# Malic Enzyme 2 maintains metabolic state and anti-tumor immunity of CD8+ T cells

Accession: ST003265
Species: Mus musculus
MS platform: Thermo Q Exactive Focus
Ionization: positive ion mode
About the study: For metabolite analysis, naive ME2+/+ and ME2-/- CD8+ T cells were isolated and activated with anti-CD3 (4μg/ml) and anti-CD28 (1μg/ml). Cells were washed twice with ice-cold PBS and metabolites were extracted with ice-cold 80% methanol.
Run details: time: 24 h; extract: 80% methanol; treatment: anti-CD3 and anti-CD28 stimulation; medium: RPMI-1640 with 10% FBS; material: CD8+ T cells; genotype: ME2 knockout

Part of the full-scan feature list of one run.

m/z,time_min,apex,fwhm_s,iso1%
92.733,3.01,2.6e5,5,-
744.554,3.03,2.4e6,4,-
766.539,3.03,2.3e6,6,71
766.574,3.03,2.2e6,5,61
84.286,3.03,2.1e6,5,-
884.617,3.03,2.0e6,5,57
740.523,3.03,1.9e6,5,52
740.559,3.03,1.8e6,5,-
880.584,3.03,1.8e6,5,40
90.067,3.03,1.7e6,5,-
86.728,3.03,1.7e6,5,-
718.538,3.03,1.7e6,5,51
728.522,3.03,1.6e6,4,37
792.555,3.03,1.5e6,5,67
92.733,3.03,1.4e6,4,-
826.596,3.03,1.3e6,4,-
89.730,3.03,1.3e6,5,-
744.589,3.03,1.3e6,5,43
95.400,3.03,1.3e6,5,-
87.175,3.03,1.2e6,5,-
92.509,3.03,1.2e6,5,-
703.508,3.03,1.2e6,4,-
802.536,3.03,9.1e5,5,-
738.545,3.03,8.8e5,5,-
90.178,3.03,8.6e5,5,-
718.574,3.03,8.1e5,5,-
95.512,3.03,8.0e5,4,-
83.838,3.03,7.8e5,4,-
816.590,3.03,7.7e5,5,-
790.573,3.03,7.6e5,5,-
659.481,3.03,7.1e5,4,-
800.579,3.03,7.1e5,4,-
92.621,3.03,7.0e5,4,-
824.579,3.03,6.9e5,4,-
90.066,3.03,6.8e5,5,-
910.632,3.03,6.7e5,5,82
702.507,3.03,6.4e5,4,-
92.285,3.03,6.2e5,5,-
738.507,3.03,6.1e5,5,-
801.584,3.03,6.1e5,4,-
764.558,3.03,6.0e5,4,-
81.171,3.03,5.8e5,4,-
747.534,3.03,5.7e5,4,61
820.525,3.03,5.7e5,6,-
750.544,3.03,5.6e5,6,-
736.527,3.03,5.6e5,4,-
332.316,3.03,5.6e5,3,-
697.453,3.03,5.1e5,5,-
776.521,3.03,4.8e5,5,-
751.547,3.03,4.6e5,4,-
180.102,3.03,4.5e5,15,-
280.263,3.03,4.3e5,10,-
653.427,3.03,4.3e5,6,-
85.399,3.03,4.2e5,4,-
354.336,3.03,4.2e5,7,-
774.564,3.03,4.1e5,4,-
254.211,3.03,3.9e5,7,-
87.400,3.03,3.8e5,4,-
748.548,3.03,3.8e5,4,-
296.257,3.03,3.3e5,8,-
716.557,3.03,3.2e5,6,-
852.550,3.03,2.8e5,6,-
249.206,3.03,2.8e5,13,-
89.395,3.03,2.8e5,4,-
184.073,3.04,2.3e6,5,-
746.570,3.04,2.2e6,5,34
664.528,3.04,2.2e6,4,32
282.279,3.04,2.0e6,10,24
87.176,3.04,1.5e6,5,-
81.395,3.04,1.5e6,5,-
750.564,3.04,1.2e6,5,33
719.466,3.04,1.1e6,5,-
822.601,3.04,1.1e6,5,54
798.566,3.04,1.0e6,4,52
84.397,3.04,9.1e5,5,-
256.263,3.04,8.7e5,5,-
820.585,3.04,8.6e5,5,-
763.491,3.04,8.4e5,5,58
772.586,3.04,8.2e5,5,-
746.605,3.04,7.5e5,5,-
821.588,3.04,7.5e5,4,-
84.509,3.04,7.4e5,5,-
786.008,3.04,7.3e5,4,95
818.569,3.04,7.3e5,7,52
741.480,3.04,6.9e5,5,111
788.521,3.04,6.8e5,5,-
776.580,3.04,6.6e5,4,-
829.532,3.04,6.5e5,4,-
762.506,3.04,6.4e5,5,-
362.326,3.04,4.6e5,5,-
304.284,3.04,4.2e5,5,-
78.504,3.04,3.6e5,4,-
636.496,3.04,3.6e5,4,-
84.621,3.04,3.5e5,4,-
284.295,3.04,2.8e5,14,-
300.289,3.06,1.5e6,5,-
828.552,3.06,1.4e6,5,38
556.343,3.06,8.3e5,3,-
720.554,3.06,7.5e5,5,-
878.568,3.06,7.0e5,5,70
807.522,3.06,5.7e5,5,85
676.492,3.06,4.4e5,4,-
275.272,3.06,3.8e5,5,-
275.270,3.06,2.7e5,5,-
298.274,3.06,2.5e5,8,-
353.116,3.06,2.0e5,8,-
83.060,3.06,1.8e5,73,-
438.298,3.07,1.9e6,7,40
466.329,3.07,1.6e6,5,-
675.544,3.07,9.3e5,4,-
504.306,3.07,8.2e5,6,19
502.292,3.07,8.1e5,7,-
673.528,3.07,6.2e5,4,-
578.418,3.07,6.0e5,4,-
424.342,3.07,5.7e5,8,-
600.402,3.07,5.5e5,4,-
552.402,3.07,5.3e5,4,-
341.305,3.07,5.3e5,6,-
526.293,3.07,4.7e5,7,-
361.274,3.07,4.3e5,6,-
530.324,3.07,3.5e5,6,-
494.360,3.07,3.4e5,4,-
372.311,3.09,1.6e6,7,27
550.387,3.09,1.3e6,5,35
548.371,3.09,1.3e6,4,22
572.371,3.09,1.2e6,5,-
480.308,3.09,1.1e6,7,33
398.326,3.09,1.1e6,7,-
182.190,3.09,8.3e5,33,-
570.355,3.09,6.9e5,4,-
480.345,3.09,6.8e5,4,-
545.342,3.09,6.0e5,5,-
568.340,3.09,5.2e5,6,-
464.313,3.09,4.4e5,7,-
461.273,3.09,4.3e5,17,-
514.316,3.09,3.7e5,8,-
584.394,3.09,2.5e5,5,-
329.316,3.10,1.9e6,5,18
510.355,3.10,9.4e5,6,37
530.348,3.10,8.6e5,18,33
520.340,3.10,6.0e5,5,-
268.263,3.10,5.6e5,7,-
508.376,3.10,5.4e5,5,-
476.275,3.10,4.5e5,7,-
510.392,3.10,3.6e5,5,-
358.091,3.10,3.1e5,7,-
434.244,3.10,1.8e5,4,-
429.240,3.10,1.8e5,12,-
310.130,3.12,2.1e6,11,-
331.109,3.12,1.7e6,5,16
453.167,3.12,1.7e6,21,28
482.360,3.12,6.9e5,5,-
440.313,3.12,3.8e5,5,-
223.064,3.12,2.6e5,14,-
504.323,3.12,2.6e5,10,-
282.204,3.12,2.6e5,9,-
352.321,3.12,2.6e5,7,-
347.082,3.12,2.5e5,4,-
367.180,3.12,2.3e5,5,-
107.070,3.12,2.2e5,13,-
353.091,3.12,1.8e5,7,-
538.162,3.12,1.7e5,618,-
250.178,3.13,1.1e6,25,16
414.300,3.13,7.2e5,5,-
494.324,3.13,6.7e5,5,-
281.095,3.13,5.8e5,5,-
74.060,3.13,2.3e5,27,-
337.103,3.13,2.2e5,9,-
156.138,3.13,2.0e5,8,-
171.101,3.13,1.6e5,17,-
274.265,3.15,6.9e5,5,-
212.164,3.15,5.2e5,7,-
468.308,3.15,4.4e5,5,-
288.253,3.15,4.4e5,8,-
450.321,3.15,3.0e5,5,-
241.062,3.15,2.8e5,5,-
302.244,3.15,2.8e5,10,-
192.102,3.15,2.3e5,4,-
521.343,3.15,2.0e5,5,-
456.126,3.16,1.2e6,6,20
348.311,3.16,6.0e5,5,-
343.295,3.16,5.4e5,5,-
252.157,3.16,3.7e5,5,-
347.254,3.16,3.4e5,5,-
331.259,3.16,2.9e5,4,-
478.108,3.16,2.4e5,6,-
338.163,3.16,2.2e5,6,-
414.270,3.16,2.0e5,10,-
118.123,3.16,1.9e5,54,-
112.076,3.16,1.7e5,20,-
262.238,3.18,2.0e6,5,15
532.124,3.18,1.6e6,7,26
218.211,3.18,1.5e6,7,-
301.285,3.18,1.5e6,4,-
326.378,3.18,6.7e5,5,-
321.131,3.18,6.1e5,8,-
240.232,3.18,5.7e5,5,-
444.379,3.18,3.9e5,34,-
490.459,3.18,3.4e5,5,-
554.106,3.18,3.2e5,6,-
408.308,3.18,2.9e5,25,-
359.124,3.18,2.7e5,29,-
368.425,3.18,2.7e5,8,-
340.394,3.18,2.6e5,5,-
154.123,3.18,2.4e5,19,-
369.236,3.18,2.0e5,4,-
388.317,3.18,1.6e5,30,-
259.190,3.18,1.2e5,40,-
199.169,3.18,1.1e5,25,-
694.422,3.19,2.0e6,5,63
716.435,3.19,1.9e6,5,78
80.049,3.19,1.7e6,35,-
738.449,3.19,1.4e6,5,64
523.246,3.19,1.3e6,17,34
286.310,3.19,1.2e6,6,21
297.026,3.19,1.1e6,16,-
760.461,3.19,9.9e5,5,72
160.076,3.19,8.3e5,17,-
272.295,3.19,8.2e5,5,-
782.475,3.19,7.7e5,5,91
91.054,3.19,7.5e5,5,-
312.363,3.19,5.9e5,5,-
804.488,3.19,5.1e5,4,94
399.246,3.19,4.0e5,6,-
527.661,3.19,3.9e5,5,81
557.012,3.19,3.9e5,5,96
740.465,3.19,3.7e5,5,-
386.399,3.19,3.6e5,4,-
421.259,3.19,3.6e5,5,42
443.272,3.19,3.5e5,7,-
465.285,3.19,3.4e5,4,-
423.275,3.19,3.4e5,4,-
542.336,3.19,3.3e5,5,96
386.124,3.19,3.1e5,9,-
234.206,3.19,2.9e5,6,-
312.326,3.19,2.9e5,5,-
301.141,3.19,2.8e5,29,-
445.288,3.19,2.8e5,4,-
401.261,3.19,2.8e5,4,-
571.687,3.19,2.7e5,4,-
826.500,3.19,2.5e5,5,-
270.315,3.19,2.3e5,8,-
599.380,3.19,2.3e5,4,-
573.390,3.19,2.2e5,14,-
172.097,3.19,2.1e5,33,-
129.102,3.19,1.9e5,59,-
346.132,3.19,1.9e5,10,-
586.362,3.19,1.8e5,5,-
664.398,3.19,1.5e5,5,-
187.144,3.19,1.4e5,16,-
672.409,3.21,1.9e6,5,69
650.396,3.21,1.8e6,6,63
628.383,3.21,1.6e6,5,61
309.326,3.21,1.1e6,5,-
608.385,3.21,1.0e6,7,30
212.237,3.21,9.1e5,4,-
652.412,3.21,7.5e5,6,36
284.331,3.21,6.2e5,5,-
314.342,3.21,5.7e5,6,-
736.433,3.21,5.6e5,5,35
696.438,3.21,5.4e5,6,37
402.358,3.21,3.6e5,5,-
780.459,3.21,3.5e5,5,55
498.310,3.21,2.9e5,5,-
379.249,3.21,2.5e5,5,-
784.490,3.21,2.1e5,5,-
342.373,3.21,1.6e5,5,-
285.290,3.21,1.4e5,9,-
606.370,3.22,1.4e6,5,57
476.306,3.22,1.2e6,8,26
564.359,3.22,1.1e6,7,25
584.356,3.22,9.5e5,6,68
562.344,3.22,7.3e5,6,64
648.380,3.22,7.0e5,7,-
692.407,3.22,6.3e5,7,37
604.354,3.22,6.1e5,6,32
540.330,3.22,5.7e5,6,64
430.404,3.22,5.7e5,5,27
288.087,3.22,2.8e5,14,-
428.389,3.22,1.8e5,5,-
415.254,3.22,1.8e5,6,-
186.112,3.22,1.7e5,18,-
518.819,3.22,1.6e5,6,-
168.946,3.22,1.3e5,12,-
553.830,3.22,1.1e5,6,-
244.263,3.24,1.8e6,6,17
544.347,3.24,1.6e6,20,19
214.253,3.24,1.4e6,11,15
432.280,3.24,1.2e6,9,23
520.333,3.24,1.2e6,6,27
388.254,3.24,9.5e5,11,20
344.228,3.24,7.9e5,10,16
239.149,3.24,7.8e5,36,-
165.051,3.24,6.4e5,15,-
560.328,3.24,5.0e5,7,28
283.175,3.24,4.6e5,15,-
242.284,3.24,4.6e5,8,-
217.104,3.24,4.2e5,41,-
300.202,3.24,4.2e5,16,-
144.927,3.24,4.1e5,14,-
432.420,3.24,4.1e5,5,-
89.107,3.24,3.3e5,18,-
516.301,3.24,3.2e5,8,-
327.201,3.24,3.1e5,11,-
416.389,3.24,3.1e5,5,-
97.991,3.24,2.9e5,15,-
100.076,3.24,2.8e5,55,-
118.086,3.24,2.7e5,33,-
371.227,3.24,2.5e5,6,-
472.275,3.24,2.3e5,6,-
177.001,3.24,2.1e5,8,-
256.300,3.24,2.0e5,5,-
86.060,3.24,1.9e5,40,-
305.157,3.24,1.7e5,6,-
474.290,3.24,1.6e5,5,-
446.399,3.24,1.3e5,6,-
167.048,3.24,1.2e5,9,-
124.024,3.24,1.2e5,11,-
299.022,3.24,1.1e5,12,-
533.388,3.24,1.1e5,10,-
140.002,3.25,1.8e6,16,7
128.953,3.25,1.5e6,16,-
181.028,3.25,1.1e6,15,-
158.012,3.25,8.5e5,15,-
158.165,3.25,7.9e5,18,-
248.237,3.25,6.1e5,9,-
122.081,3.25,4.8e5,41,-
142.035,3.25,3.2e5,15,-
188.176,3.25,3.0e5,14,-
97.076,3.25,2.1e5,40,-
496.304,3.25,2.1e5,6,52
263.056,3.25,2.0e5,17,-
418.404,3.25,1.9e5,5,-
253.924,3.25,1.7e5,13,-
300.217,3.25,1.4e5,15,-
721.507,3.25,1.3e5,16,-
116.986,3.25,1.3e5,7,-
172.144,3.25,1.3e5,35,-
274.910,3.25,1.1e5,10,-
72.081,3.27,8.6e5,18,-
195.123,3.27,7.9e5,41,-
228.268,3.27,4.7e5,8,-
353.145,3.27,3.3e5,8,32
98.975,3.27,3.2e5,13,-
319.895,3.27,2.0e5,11,-
234.918,3.27,1.9e5,12,-
84.081,3.27,1.7e5,22,-
104.071,3.27,1.4e5,44,-
132.102,3.27,1.1e5,39,-
89.060,3.28,1.9e5,36,-
317.914,3.30,1.3e5,13,-
78.956,3.30,1.2e5,17,-
124.087,3.31,3.2e5,24,-
151.096,3.31,2.5e5,53,-
232.937,3.31,2.0e5,13,-
179.035,3.31,1.2e5,14,-
136.062,3.31,1.1e5,22,-
173.078,3.33,2.0e5,28,-
362.900,3.33,1.6e5,17,-
109.101,3.33,1.2e5,25,-
298.909,3.33,1.1e5,8,-
383.886,3.33,1.1e5,8,-
192.944,3.34,2.7e5,20,-
524.371,3.34,2.6e5,5,-
125.071,3.34,1.9e5,31,-
338.901,3.34,1.5e5,13,-
167.154,3.34,1.5e5,13,-
256.175,3.34,1.5e5,15,-
482.324,3.34,1.3e5,5,-
400.342,3.36,4.1e5,5,-
184.003,3.36,1.2e5,18,-
186.222,3.36,1.1e5,22,-
200.237,3.37,3.0e5,17,-
404.236,3.40,1.1e5,77,-
281.048,3.42,3.6e5,27,-
277.922,3.42,2.9e5,17,-
120.102,3.42,2.5e5,42,-
248.002,3.42,1.7e5,19,-
361.327,3.42,1.5e5,20,-
335.881,3.42,1.4e5,10,-
396.395,3.42,1.2e5,23,-
123.941,3.44,2.3e5,25,-
250.903,3.44,1.7e5,11,-
111.066,3.44,1.1e5,26,-
107.967,3.45,1.0e6,26,-
724.528,3.45,1.3e5,8,-
356.067,3.45,1.1e5,21,-
352.246,3.45,1.1e5,16,-
882.600,3.45,1.0e5,14,-
360.324,3.47,6.6e5,25,-
804.552,3.47,5.7e5,8,-
464.047,3.47,1.9e5,6,-
304.261,3.47,1.8e5,16,-
740.523,3.47,1.8e5,8,55
392.313,3.47,1.6e5,23,-
89.843,3.47,1.6e5,8,-
87.064,3.47,1.4e5,8,-
889.529,3.47,1.2e5,6,-
794.571,3.47,1.1e5,8,63
792.555,3.47,1.1e5,6,-
